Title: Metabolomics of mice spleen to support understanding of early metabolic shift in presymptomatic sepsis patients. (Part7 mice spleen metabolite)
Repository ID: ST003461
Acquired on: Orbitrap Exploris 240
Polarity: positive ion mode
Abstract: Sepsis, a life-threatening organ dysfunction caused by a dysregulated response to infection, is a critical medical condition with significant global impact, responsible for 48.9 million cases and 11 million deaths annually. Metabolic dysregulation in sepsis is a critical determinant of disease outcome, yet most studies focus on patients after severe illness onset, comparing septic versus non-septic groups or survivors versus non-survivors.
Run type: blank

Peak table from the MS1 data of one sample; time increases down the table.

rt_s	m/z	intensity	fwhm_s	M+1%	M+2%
300	117.055	1.4e5	22	-	-
302	149.972	3.8e4	64	-	-
303	199.128	5.9e4	3	-	-
304	282.170	7.1e4	8	26	-
304	181.107	4.1e4	12	-	-
305	180.102	2.9e4	71	-	-
307	149.961	1.0e5	130	-	-
307	98.060	3.9e4	66	-	-
307	257.211	2.7e4	73	-	-
307	517.778	4.4e4	55	-	-
307	149.074	2.2e4	6	-	-
308	370.295	2.3e4	105	-	-
309	103.979	5.2e4	109	-	-
309	217.106	2.7e4	6	-	-
309	168.123	8.2e4	11	-	-
309	160.990	3.1e4	6	-	-
309	297.061	2.5e4	3	-	-
310	173.078	1.1e5	10	-	-
310	129.055	3.1e4	17	-	-
311	212.149	2.7e4	4	-	-
312	187.155	5.0e4	6	-	-
312	378.813	3.0e4	54	-	-
312	566.718	2.2e4	66	-	-
312	236.128	3.2e5	9	14	-
312	163.112	2.5e4	44	-	-
312	83.049	2.4e4	42	-	-
313	71.049	4.5e4	21	-	-
313	182.058	2.7e4	11	-	-
314	99.044	2.2e5	4	-	-
315	577.708	2.6e4	38	-	-
316	114.066	8.1e4	71	-	-
316	264.160	6.3e4	4	-	-
317	282.115	9.9e4	4	-	-
317	165.031	3.2e5	8	5	-
317	127.016	3.3e4	6	-	-
317	167.972	2.7e4	65	-	-
318	240.144	1.3e5	6	-	-
318	131.070	1.2e5	10	-	-
318	152.057	1.1e5	6	-	-
318	261.073	3.7e4	21	-	-
318	129.055	2.7e4	11	-	-
319	254.160	3.0e4	24	-	-
319	166.050	2.4e4	40	-	-
319	217.100	2.2e4	19	-	-
320	151.061	2.5e4	73	-	-
320	125.032	2.2e4	45	-	-
320	122.096	8.7e4	9	-	-
320	248.901	5.2e4	88	-	-
320	184.060	3.4e4	14	-	-
320	281.247	2.3e4	65	-	-
321	116.107	3.4e4	72	-	-
321	417.840	3.0e4	60	-	-
321	262.103	2.7e4	4	-	-
321	139.075	2.5e4	10	-	-
321	125.071	2.3e4	79	-	-
322	136.989	3.6e4	39	-	-
322	355.288	2.6e4	76	-	-
323	239.132	3.0e5	4	-	-
323	250.144	3.0e5	7	18	-
323	477.257	1.3e5	4	20	-
323	538.801	4.7e4	3	-	-
324	186.076	4.2e4	12	-	-
324	173.029	3.7e4	100	-	-
324	276.108	1.7e5	10	13	-
324	185.092	3.5e4	8	-	-
324	170.129	2.8e4	6	-	-
325	181.987	5.7e4	126	-	-
325	132.138	5.6e4	11	-	-
325	247.115	4.3e4	7	-	-
325	122.974	3.2e4	63	-	-
326	268.104	4.1e5	6	11	-
326	278.889	5.4e4	47	-	-
326	119.019	2.3e4	51	-	-
327	314.850	7.3e4	56	-	-
327	138.128	3.6e4	20	-	-
327	88.112	3.4e4	14	-	-
327	168.102	2.7e4	15	-	-
329	115.037	4.9e4	44	-	-
329	236.072	3.9e4	54	-	-
329	431.778	3.1e4	71	-	-
329	460.780	2.9e4	53	-	-
330	252.109	3.8e5	5	-	-
330	239.149	2.7e5	4	-	-
330	256.176	1.7e5	3	-	-
330	90.977	2.5e4	19	-	-
330	134.959	2.5e4	21	-	-
330	87.080	2.5e4	29	-	-
330	158.081	2.4e4	76	-	-
330	168.919	2.3e4	42	-	-
331	154.123	4.9e4	26	-	-
332	109.092	1.9e5	3	-	-
332	296.043	1.2e5	5	-	-
332	272.066	7.5e4	3	-	-
332	406.012	6.5e4	4	-	-
332	519.916	5.4e4	5	-	-
332	169.097	4.8e4	7	-	-
332	182.009	3.4e4	97	-	-
332	136.076	3.1e4	136	-	-
332	100.932	3.0e4	124	-	-
332	347.266	4.0e5	3	-	-
332	611.761	2.8e5	3	109	-
332	596.294	2.6e5	3	-	-
332	595.288	2.4e5	3	-	-
332	138.093	2.4e5	3	-	-
332	446.182	1.9e5	3	-	-
332	172.124	1.5e5	3	-	-
332	129.128	1.5e5	3	-	-
332	291.064	1.5e5	3	-	-
332	423.167	1.3e5	3	-	-
332	113.087	1.3e5	3	-	-
332	108.086	1.2e5	3	-	-
332	136.081	1.2e5	3	-	-
332	315.065	1.1e5	3	-	-
332	130.138	9.9e4	3	-	-
332	195.112	9.9e4	3	-	-
332	258.089	9.8e4	3	-	-
332	110.098	9.5e4	3	-	-
332	156.126	9.5e4	3	-	-
332	212.092	7.2e4	3	-	-
332	305.080	7.1e4	3	-	-
332	218.100	7.0e4	3	-	-
332	155.097	6.3e4	3	-	-
332	569.097	4.7e4	3	-	-
332	264.032	4.3e4	3	-	-
332	169.134	3.9e4	8	-	-
332	145.967	3.2e4	134	-	-
333	391.997	1.0e5	5	-	-
333	400.178	8.6e4	3	-	-
333	273.055	8.5e4	3	-	-
333	340.220	7.4e4	3	-	-
333	405.004	5.5e4	3	-	-
333	441.973	4.8e4	5	-	-
333	365.105	3.9e4	4	-	-
333	120.081	2.6e4	48	-	-
333	305.179	2.4e4	10	-	-
334	265.080	1.3e5	3	-	-
334	127.050	6.5e4	8	-	-
334	122.009	4.1e4	328	-	-
334	209.102	2.6e5	3	12	-
334	163.096	6.8e4	4	-	-
334	191.091	4.8e4	4	-	-
335	208.133	2.7e5	5	15	-
335	231.084	6.6e4	4	-	-
336	247.115	7.5e4	4	-	-
336	775.647	3.7e4	3	-	-
336	196.133	2.4e4	3	-	-
337	264.873	2.0e5	108	-	-
337	464.723	4.7e4	80	-	-
337	167.972	2.4e4	36	-	-
337	677.335	2.2e4	11	-	-
338	222.149	2.2e5	4	14	-
338	241.154	6.1e4	6	-	-
339	264.159	1.4e5	4	-	-
339	238.144	3.9e4	47	-	-
339	100.076	1.9e5	45	-	-
339	114.066	7.3e4	6	-	-
339	137.970	5.7e4	40	-	-
339	363.790	5.3e4	50	-	-
339	128.143	5.2e4	5	-	-
339	135.102	2.5e4	13	-	-
340	302.196	1.3e5	3	-	-
340	484.828	5.9e4	33	-	-
340	467.801	4.6e4	33	-	-
340	330.170	2.3e4	4	-	-
341	136.112	7.0e4	11	-	-
341	431.819	4.6e4	31	-	-
341	318.792	3.9e4	62	-	-
341	431.777	3.9e4	80	-	-
341	336.803	2.8e4	33	-	-
341	96.982	2.7e4	28	-	-
341	158.081	2.4e4	35	-	-
341	217.105	2.6e5	4	-	-
341	177.112	2.4e5	4	-	-
341	212.149	5.7e4	4	-	-
341	79.956	5.5e4	38	-	-
341	295.891	3.9e4	47	-	-
342	263.196	2.8e4	6	-	-
342	131.951	2.6e4	45	-	-
342	94.065	2.3e4	33	-	-
342	162.112	2.2e4	14	-	-
343	318.191	1.1e5	2	-	-
343	224.123	5.5e4	30	-	-
343	139.965	2.3e4	34	-	-
343	400.800	2.2e4	15	-	-
344	263.889	1.4e5	98	-	-
344	262.877	2.7e4	50	-	-
344	233.102	2.6e4	3	-	-
345	250.144	7.9e4	10	-	-
346	300.202	3.3e5	3	-	-
346	589.354	2.0e5	3	83	-
346	283.175	1.7e5	3	-	-
346	179.091	4.4e4	7	-	-
346	99.055	2.7e4	26	-	-
346	110.060	2.6e4	35	-	-
346	664.786	1.5e5	4	71	-
346	73.028	4.8e4	17	-	-
347	281.912	5.6e4	150	-	-
347	470.812	3.3e4	35	-	-
347	192.123	2.2e4	21	-	-
348	220.133	5.3e4	12	-	-
348	286.186	4.1e4	6	-	-
348	220.118	2.2e4	6	-	-
349	114.066	6.9e4	14	-	-
349	291.141	4.4e4	4	-	-
349	173.165	3.8e4	3	-	-
349	184.097	2.4e4	14	-	-
350	175.096	4.8e4	31	-	-
351	206.139	1.7e5	4	-	-
351	613.033	8.6e4	3	103	-
351	233.102	3.0e4	3	-	-
351	202.107	2.8e4	22	-	-
351	210.112	2.7e4	15	-	-
351	165.112	7.0e4	5	-	-
351	495.741	2.5e4	31	-	-
351	228.121	2.3e4	4	-	-
352	181.072	3.6e4	4	-	-
353	130.032	2.4e4	52	-	-
354	252.109	1.6e5	5	-	-
354	642.044	4.4e4	2	111	-
354	312.181	4.1e4	3	-	-
354	115.039	2.5e4	16	-	-
355	269.159	3.6e5	3	-	-
355	235.118	4.5e4	6	-	-
355	209.128	2.8e4	5	-	-
355	139.050	2.4e4	24	-	-
355	257.211	2.2e4	31	-	-
355	90.948	2.2e4	24	-	-
356	270.155	1.5e5	4	-	-
356	142.086	5.5e4	73	-	-
356	159.102	3.9e5	4	-	-
356	258.170	2.0e5	3	-	-
356	71.049	7.0e4	5	-	-
356	204.089	2.3e4	21	-	-
357	122.974	3.5e4	36	-	-
357	521.773	2.4e4	16	-	-
358	344.228	3.6e5	3	-	-
358	517.778	4.5e4	78	-	-
358	481.817	3.9e4	66	-	-
358	422.804	3.5e4	75	-	-
358	499.827	2.8e4	34	-	-
358	187.144	2.2e4	26	-	-
359	199.108	6.7e4	4	-	-
359	149.985	2.3e4	26	-	-
359	183.149	1.8e5	3	-	-
359	671.055	8.2e4	3	104	-
359	281.899	4.9e4	40	-	-
360	165.112	1.3e5	4	-	-
360	103.075	5.8e4	6	-	-
360	381.800	3.7e4	51	-	-
360	165.066	2.2e4	6	-	-
361	133.086	3.5e5	4	-	-
361	177.112	1.1e5	4	-	-
361	261.131	1.0e5	3	-	-
361	186.112	8.0e4	4	-	-
361	237.221	2.8e4	78	-	-
361	161.096	2.4e4	36	-	-
361	81.954	2.3e4	27	-	-
361	195.113	6.1e4	4	-	-
361	188.164	4.1e4	2	-	-
361	266.175	2.6e4	6	-	-
361	269.211	2.4e4	34	-	-
362	269.197	6.6e4	3	-	-
363	313.186	3.7e5	5	17	-
363	208.133	1.2e5	8	-	-
363	157.086	4.0e4	3	-	-
363	174.113	2.6e4	4	-	-
363	330.212	1.4e5	5	15	-
363	164.093	3.6e4	5	-	-
363	235.111	2.9e4	10	-	-
363	210.113	2.4e4	10	-	-
363	100.039	2.2e4	34	-	-
364	347.145	1.5e5	3	-	-
364	216.085	4.9e4	89	-	-
364	172.097	2.4e4	17	-	-
364	253.216	2.4e4	34	-	-
365	168.138	6.0e4	13	-	-
365	171.114	3.5e4	4	-	-
365	266.873	2.3e4	34	-	-
366	328.160	1.1e5	3	-	-
366	162.112	2.5e4	4	-	-
367	388.254	2.8e5	3	-	-
367	157.083	2.1e5	6	-	-
367	117.091	2.1e5	8	-	-
367	203.091	9.7e4	3	-	-
367	152.128	6.0e4	8	-	-
367	219.123	5.2e4	8	-	-
367	240.144	4.2e4	5	-	-
367	151.061	2.4e4	36	-	-
368	222.149	3.7e5	3	-	-
368	113.096	3.6e5	6	8	-
368	158.118	2.9e5	6	8	-
368	135.102	2.7e5	8	-	-
368	203.139	1.8e5	5	-	-
368	115.075	1.8e5	4	-	-
368	95.085	1.6e5	6	-	-
368	177.112	1.6e5	4	-	-
368	241.095	9.1e4	4	-	-
368	125.107	4.6e4	11	-	-
368	227.089	3.9e4	10	-	-
368	286.186	3.2e4	3	-	-
368	103.039	2.4e4	17	-	-
368	237.133	2.3e4	4	-	-
368	272.258	2.2e4	6	-	-
368	313.186	3.4e5	4	-	-
368	161.117	3.8e4	4	-	-
368	386.780	2.8e4	35	-	-
369	297.154	3.5e5	3	-	-
369	215.032	3.3e4	4	-	-
369	326.269	3.1e4	68	-	-
369	259.115	3.1e4	5	-	-
369	172.141	2.5e4	45	-	-
370	282.170	2.0e5	3	-	-
370	184.144	9.8e4	5	-	-
370	185.081	4.1e4	5	-	-
370	163.112	2.8e4	18	-	-
370	332.860	2.4e4	38	-	-
371	179.128	1.5e5	3	-	-
371	201.110	6.0e4	3	-	-
371	119.070	2.9e4	4	-	-
371	177.076	1.1e5	3	-	-
371	231.121	4.3e4	3	-	-
371	139.123	3.9e4	5	-	-
371	160.097	2.2e4	7	-	-
372	114.066	8.3e4	78	-	-
372	184.097	2.5e4	13	-	-
372	94.065	2.5e4	17	-	-
373	171.115	1.5e5	3	-	-
373	569.312	7.8e4	3	-	-
373	156.152	5.9e4	3	-	-
373	160.133	5.2e4	7	-	-
373	67.054	5.1e4	11	-	-
373	95.049	4.5e4	48	-	-
373	216.123	3.0e4	11	-	-
373	145.086	2.7e4	8	-	-
373	200.184	2.4e4	5	-	-
373	374.239	2.6e5	4	23	-
373	173.080	4.8e4	4	-	-
373	190.107	4.7e4	3	-	-
373	141.031	3.2e4	35	-	-
373	181.086	2.9e4	5	-	-
374	432.280	2.0e5	3	-	-
374	357.212	1.6e5	4	-	-
375	496.732	6.2e4	3	-	-
375	185.128	4.3e4	18	-	-
375	396.706	2.9e4	3	-	-
375	372.187	3.0e5	3	-	-
375	700.404	9.8e4	3	-	-
375	331.889	3.0e4	22	-	-
375	184.133	2.8e4	5	-	-
375	499.827	2.5e4	6	-	-
375	273.094	2.5e4	4	-	-
375	114.063	2.3e4	9	-	-
376	187.144	1.5e5	4	-	-
376	170.118	1.2e5	4	-	-
376	233.102	3.6e4	3	-	-
376	214.107	2.8e4	9	-	-
376	197.078	2.6e4	4	-	-
377	209.138	3.2e5	4	-	-
377	757.754	9.9e4	4	-	-
377	758.088	6.5e4	3	-	-
377	232.170	2.6e4	5	-	-
378	248.149	4.8e4	3	-	-
378	183.050	3.9e4	3	-	-
378	197.066	3.1e4	8	-	-
378	143.064	2.9e4	23	-	-
378	129.091	2.8e4	34	-	-
378	163.123	2.3e4	13	-	-
379	330.212	1.6e5	4	-	-
379	341.181	1.3e5	3	-	-
379	231.170	8.0e4	3	-	-
379	159.113	5.6e4	338	-	-
379	263.149	5.2e4	3	-	-
379	253.216	2.6e4	14	-	-
379	219.123	2.5e4	13	-	-
379	151.061	2.3e4	10	-	-
380	227.175	3.8e5	4	11	-
380	169.086	2.9e5	4	-	-
380	659.614	3.3e5	3	64	-
380	659.363	2.9e5	3	90	-
380	199.144	1.3e5	4	-	-
380	204.123	1.1e5	4	-	-
380	284.170	1.1e5	3	-	-
380	266.147	1.1e5	3	-	-
380	152.020	9.1e4	4	-	-
380	267.144	7.9e4	3	-	-
380	244.166	5.6e4	3	-	-
380	527.892	4.2e4	4	-	-
381	172.133	1.7e5	5	-	-
381	681.121	1.2e5	3	113	-
381	211.094	7.3e4	11	-	-
381	112.112	5.6e4	4	-	-
381	908.160	4.6e4	3	-	-
381	230.139	3.0e4	5	-	-
381	127.039	2.4e4	8	-	-
382	418.265	2.7e5	4	18	-
382	239.137	2.5e5	3	-	-
382	681.372	1.8e5	3	49	-
382	401.238	3.7e4	5	-	-
382	342.170	3.6e4	3	-	-
382	366.865	3.0e4	14	-	-
